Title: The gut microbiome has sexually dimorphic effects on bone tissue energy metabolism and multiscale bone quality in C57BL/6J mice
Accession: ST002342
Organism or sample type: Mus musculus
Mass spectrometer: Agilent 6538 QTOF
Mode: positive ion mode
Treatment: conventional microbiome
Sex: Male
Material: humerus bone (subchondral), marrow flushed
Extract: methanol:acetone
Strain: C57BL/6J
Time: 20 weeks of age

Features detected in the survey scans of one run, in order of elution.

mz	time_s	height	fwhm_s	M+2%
131.959	586	1.6e3	15	-
125.960	586	1.6e3	22	-
175.915	587	1.8e3	22	-
120.078	587	1.6e3	25	-
123.027	587	9.5e2	8	-
217.103	589	4.4e3	25	-
353.263	589	1.4e3	52	-
164.925	590	1.5e3	14	-
113.935	591	2.8e3	37	-
141.933	591	1.8e3	35	-
231.905	593	3.4e3	27	-
123.054	593	1.8e3	34	-
200.852	595	1.3e3	16	-
158.959	597	2.3e3	123	-
220.932	597	1.4e3	18	-
122.141	597	9.3e2	19	-
128.960	598	2.3e3	26	-
104.104	598	1.8e3	22	-
305.148	598	1.8e3	10	-
124.160	598	1.6e3	124	-
220.927	598	1.5e3	16	-
131.959	598	1.1e3	7	-
124.284	598	8.9e2	19	-
139.100	600	2.4e3	59	-
172.861	600	1.8e3	20	-
126.089	600	1.6e3	57	-
121.086	600	1.6e3	71	-
236.851	600	1.1e3	15	-
160.947	600	1.0e3	23	-
124.264	600	1.0e3	12	-
144.923	600	9.8e2	10	-
111.940	601	3.7e3	29	-
213.881	601	2.2e3	34	-
139.117	601	1.8e3	16	-
124.148	602	3.7e3	37	-
161.101	602	1.4e3	10	-
178.884	602	1.2e3	18	-
112.987	602	1.1e3	23	-
110.956	604	1.7e3	16	-
124.191	604	9.2e2	11	-
511.775	605	1.7e3	11	-
272.873	605	1.5e3	8	-
158.972	605	1.5e3	18	-
110.970	606	1.3e3	44	-
179.904	608	1.4e3	46	-
124.229	608	1.0e3	25	-
172.856	609	1.7e3	35	-
131.959	609	1.3e3	16	-
116.102	609	9.9e2	25	-
523.032	610	2.2e3	7	-
1559.908	610	1.4e3	138	-
241.877	612	2.3e3	26	-
123.050	612	1.5e3	12	-
175.118	613	1.2e3	18	-
111.965	613	9.6e2	11	-
124.276	615	8.0e2	11	-
123.054	616	1.9e3	20	-
161.977	617	1.9e3	87	-
272.873	617	1.2e3	8	-
243.893	617	9.9e2	12	-
217.097	619	4.3e3	14	-
114.955	619	3.1e3	72	-
139.117	619	1.6e3	18	-
116.947	619	1.3e3	46	-
126.997	620	2.5e3	48	-
324.886	620	1.4e3	14	-
132.063	620	8.4e2	11	-
240.839	621	1.1e3	20	-
231.905	623	3.8e3	80	-
305.154	623	1.8e3	46	-
200.852	624	1.9e3	33	-
166.133	625	2.1e3	18	-
194.932	627	1.7e3	63	-
125.964	627	1.6e3	11	-
120.078	627	1.0e3	11	-
126.961	628	3.0e3	12	-
353.263	628	1.4e3	38	-
124.175	630	1.1e3	7	-
131.959	630	9.2e2	14	-
133.072	631	1.1e3	22	-
106.062	631	9.3e2	12	-
220.875	634	1.8e3	22	-
285.271	634	1.5e3	16	-
144.923	634	1.3e3	25	-
102.007	634	1.0e3	29	-
213.886	635	1.9e3	44	-
132.899	635	1.5e3	22	-
128.956	635	1.4e3	11	-
204.884	638	3.0e3	64	-
118.907	638	2.5e3	12	-
213.881	639	2.1e3	22	-
104.954	639	1.5e3	11	-
221.874	640	1.3e3	52	-
164.925	642	1.6e3	31	-
124.963	643	5.9e3	105	-
124.152	643	3.2e3	71	-
148.093	643	1.0e3	16	-
124.202	643	9.7e2	7	-
139.104	644	2.1e3	52	-
157.886	644	1.7e3	22	-
197.910	646	1.5e3	50	-
116.928	646	1.3e3	26	-
245.095	646	1.2e3	79	-
278.886	646	1.1e3	11	-
437.183	646	8.4e2	11	-
318.871	647	9.2e2	16	-
111.940	649	4.0e3	53	-
113.939	649	1.9e3	25	-
143.995	650	3.7e3	71	-
172.861	650	1.2e3	10	-
118.919	651	6.7e3	775	-
137.962	651	3.7e3	49	-
217.103	651	3.6e3	19	-
105.940	651	2.0e3	16	-
102.937	651	1.6e3	23	-
197.891	651	1.4e3	52	-
161.101	651	1.3e3	14	-
136.927	653	6.7e3	417	-
122.141	653	8.9e2	31	-
143.991	654	2.3e3	11	-
285.271	654	2.1e3	14	-
102.007	654	1.0e3	31	-
1521.954	654	8.6e2	7	-
160.943	654	8.4e2	11	-
134.891	657	1.4e3	30	-
138.961	657	1.0e3	8	-
162.939	657	9.6e2	11	-
353.263	658	2.2e3	75	-
125.960	659	1.6e3	12	-
324.886	661	1.2e3	34	-
139.100	662	1.5e3	11	-
120.078	662	1.4e3	42	-
198.125	662	1.1e3	12	-
118.907	664	1.9e3	12	-
166.128	664	1.4e3	10	-
132.063	664	1.1e3	7	-
114.951	665	2.0e3	12	-
123.054	665	1.6e3	38	-
240.839	665	1.4e3	18	-
158.972	665	1.1e3	10	-
175.915	665	1.1e3	30	-
126.089	665	9.8e2	7	-
197.910	666	1.7e3	33	-
128.960	669	1.4e3	8	-
141.933	669	1.2e3	10	-
214.915	670	5.3e3	110	-
166.133	670	1.7e3	29	-
301.134	670	1.4e3	86	-
164.925	672	1.8e3	7	-
128.956	673	1.5e3	8	-
132.899	673	1.0e3	29	-
305.154	674	1.8e3	53	-
267.113	674	1.2e3	18	-
381.291	674	7.4e2	5	-
124.256	674	7.2e2	10	-
137.958	676	2.8e3	12	-
100.939	676	1.4e3	7	-
295.188	676	1.3e3	38	-
217.097	677	4.4e3	35	-
118.907	677	2.2e3	8	-
285.276	677	1.8e3	12	-
126.089	677	1.3e3	5	-
289.119	677	1.1e3	30	-
178.884	677	1.0e3	18	-
285.271	679	1.6e3	12	-
213.881	679	1.5e3	18	-
139.117	679	1.1e3	8	-
217.103	681	3.9e3	35	-
116.928	681	1.7e3	41	-
179.904	681	1.1e3	10	-
215.119	683	1.1e3	23	-
1243.957	683	7.3e2	14	-
126.961	684	3.1e3	44	-
123.054	685	1.6e3	10	-
157.891	685	1.2e3	8	-
437.190	685	1.1e3	8	-
124.264	685	8.3e2	25	-
143.991	687	2.7e3	12	-
141.933	687	1.2e3	19	-
100.074	687	1.2e3	23	-
1521.951	687	9.5e2	18	-
144.923	688	1.1e3	23	-
124.237	688	9.3e2	16	-
124.183	689	8.1e2	8	-
161.977	691	2.0e3	14	-
132.063	691	9.5e2	12	-
111.943	692	2.6e3	20	-
324.886	692	1.3e3	26	-
1221.988	692	1.2e3	10	-
116.947	692	1.1e3	42	-
193.991	692	9.3e2	15	-
137.102	694	3.1e3	22	-
175.118	694	1.4e3	40	-
297.164	694	1.0e3	12	-
122.141	695	8.1e2	34	-
137.958	696	2.8e3	29	-
130.998	696	2.4e3	49	-
123.050	696	1.9e3	19	-
133.964	698	1.4e3	26	-
172.861	698	8.7e2	11	-
102.123	699	1.9e3	12	-
157.886	699	1.6e3	29	-
126.124	699	1.6e3	38	-
128.960	700	1.3e3	25	-
143.995	702	2.9e3	26	-
132.099	702	1.2e3	37	-
179.904	702	1.1e3	44	-
116.928	703	1.3e3	40	-
111.940	704	2.7e3	45	-
213.886	704	1.9e3	53	-
425.210	706	6.7e2	16	-
128.948	707	1.8e3	74	-
120.078	707	1.5e3	46	-
132.899	709	1.6e3	19	-
110.974	709	1.3e3	16	-
246.857	709	9.4e2	19	-
102.053	710	1.3e3	23	-
214.838	710	1.3e3	52	-
124.148	711	2.4e3	14	-
139.104	711	2.1e3	38	-
305.154	711	1.7e3	11	-
161.977	711	1.6e3	30	-
126.089	711	1.1e3	20	-
285.271	713	2.4e3	23	-
158.972	713	1.7e3	68	-
1221.972	713	1.3e3	50	-
220.932	713	1.2e3	18	-
113.939	714	1.5e3	22	-
140.915	714	1.3e3	20	-
295.188	714	1.2e3	27	-
102.007	714	7.6e2	14	-
148.105	715	1.7e3	12	-
110.056	715	1.0e3	15	-
267.113	715	9.6e2	14	-
142.970	717	2.9e3	11	-
289.119	717	1.6e3	40	-
114.955	719	2.8e3	53	-
148.110	719	2.8e3	30	-
1521.952	719	1.1e3	61	-
120.968	721	2.9e3	8	-
231.905	721	2.8e3	14	-
197.886	721	8.3e2	12	-
137.106	722	3.6e3	37	-
118.907	722	2.1e3	11	-
221.874	722	9.9e2	19	-
126.961	723	2.2e3	10	-
113.935	723	1.4e3	19	-
105.068	723	8.6e2	8	-
1243.953	725	1.0e3	23	-
140.911	726	9.2e2	11	-
113.939	728	1.4e3	11	-
128.960	728	9.5e2	11	-
137.962	729	2.9e3	79	-
240.839	729	1.1e3	20	-
161.106	729	1.0e3	14	-
110.956	729	9.4e2	10	-
142.974	730	3.7e3	147	-
102.937	730	1.5e3	8	-
677.126	730	1.3e3	8	-
231.900	732	2.2e3	16	-
114.951	732	2.0e3	23	-
222.895	732	9.4e2	18	-
184.883	734	4.5e3	257	-
217.097	734	3.6e3	23	-
214.136	734	1.4e3	22	-
243.936	734	1.2e3	31	-
143.995	736	2.9e3	83	-
100.074	736	1.7e3	22	-
214.838	736	1.3e3	33	-
220.932	736	9.7e2	11	-
174.143	737	3.1e3	159	-
110.941	737	2.1e3	159	-
134.891	737	9.9e2	11	-
126.965	738	2.1e3	29	-
200.852	738	1.6e3	38	-
139.100	738	1.6e3	10	-
162.123	738	1.5e3	93	-
213.886	738	1.5e3	26	-
116.947	738	1.2e3	12	-
137.102	740	3.3e3	11	-
102.127	740	2.1e3	16	-
168.933	740	1.0e3	7	-
166.128	741	1.6e3	83	-
297.164	741	1.3e3	18	-
172.856	741	1.3e3	12	-
140.915	743	1.5e3	30	-
174.874	743	1.2e3	10	-
353.263	745	1.8e3	8	-
564.109	747	1.4e3	8	-
102.937	748	1.2e3	19	-
381.291	748	1.2e3	45	-
124.160	748	1.0e3	22	-
143.991	749	2.6e3	19	-
285.276	751	2.0e3	27	-
193.159	752	8.8e2	14	-
572.908	753	1.6e3	7	-
132.899	753	1.0e3	12	-
572.716	755	2.6e3	7	-
204.884	755	1.6e3	14	-
132.063	755	1.5e3	42	-
139.104	755	1.1e3	14	-
231.905	756	2.7e3	75	-
160.176	756	1.0e3	8	-
318.871	756	8.2e2	15	-
168.933	758	1.5e3	7	-
192.937	758	1.0e3	23	-
124.148	759	2.0e3	16	-
581.715	760	2.8e3	5	-
295.188	760	1.6e3	11	-
305.148	762	1.9e3	80	-
581.514	763	1.8e3	10	-
301.134	763	1.6e3	38	-
213.881	763	1.4e3	26	-
102.007	763	7.0e2	27	-
250.174	764	1.1e3	7	-
116.947	764	1.0e3	12	-
114.955	766	2.1e3	14	-
226.152	766	1.3e3	68	-
109.987	766	1.0e3	30	-
137.106	767	3.4e3	44	-
124.152	767	2.0e3	35	-
113.939	767	1.8e3	11	-
590.522	768	2.1e3	10	-
123.054	768	1.9e3	49	-
243.936	768	1.3e3	79	-
175.118	768	1.1e3	25	-
120.078	770	1.3e3	15	-
162.123	770	1.3e3	10	-
126.957	771	2.0e3	14	-
113.935	771	1.5e3	27	-
104.104	771	1.4e3	15	-
139.100	771	1.2e3	12	-
437.183	771	1.1e3	14	-
181.981	771	1.1e3	19	-
148.105	773	1.7e3	15	-
120.964	774	2.9e3	12	-
162.916	774	2.3e3	67	-
305.154	774	1.9e3	20	-
126.997	774	1.2e3	35	-
102.127	775	1.8e3	23	-
599.131	777	1.6e3	7	-
172.861	777	9.8e2	11	-
123.050	778	1.3e3	15	-
132.899	779	8.3e2	15	-
217.097	781	4.5e3	22	-
132.099	781	1.2e3	48	-
160.176	781	1.2e3	16	-
157.886	781	1.1e3	12	-
214.838	781	9.8e2	14	-
285.276	782	2.3e3	29	-
139.104	782	1.3e3	8	-
175.118	782	8.4e2	7	-
126.965	783	1.6e3	25	-
201.883	783	1.4e3	60	-
606.748	783	9.4e2	11	-
608.334	785	1.9e3	4	-
245.095	785	1.3e3	61	-
128.948	785	1.2e3	27	-
134.940	785	1.1e3	12	-
606.937	785	1.0e3	8	-
607.931	786	2.0e3	7	-
120.964	788	2.3e3	20	-
244.915	788	1.7e3	33	-
164.925	788	1.7e3	114	-
1243.953	788	1.1e3	44	-
105.940	789	2.0e3	31	-
250.174	789	1.0e3	10	-
124.963	790	3.7e3	166	-
158.972	790	1.4e3	45	-
140.915	790	1.3e3	11	-
381.291	790	1.2e3	14	-
289.119	790	9.5e2	16	-
295.188	792	1.0e3	40	-
111.940	793	2.1e3	30	-
198.909	793	1.1e3	25	-
106.062	793	1.1e3	15	-
615.949	794	1.8e3	12	-
148.110	794	1.5e3	44	-
517.780	794	1.4e3	8	-
200.852	794	1.0e3	16	-
615.544	794	9.5e2	8	-
158.959	796	1.9e3	74	-
162.123	796	1.8e3	31	-
120.968	797	2.3e3	16	-
218.915	797	9.5e2	16	-
102.053	797	9.5e2	8	-
222.895	797	8.9e2	14	-
124.148	798	1.7e3	18	-
220.927	798	1.5e3	10	-
241.877	798	1.3e3	37	-
157.886	798	1.1e3	11	-
201.883	798	1.0e3	19	-
160.176	800	1.3e3	16	-
262.918	803	1.6e3	45	-
381.291	804	1.3e3	22	-
124.152	805	1.7e3	23	-
166.128	805	1.6e3	23	-
324.886	807	1.3e3	16	-
134.940	807	1.1e3	8	-
107.006	808	9.7e2	7	-
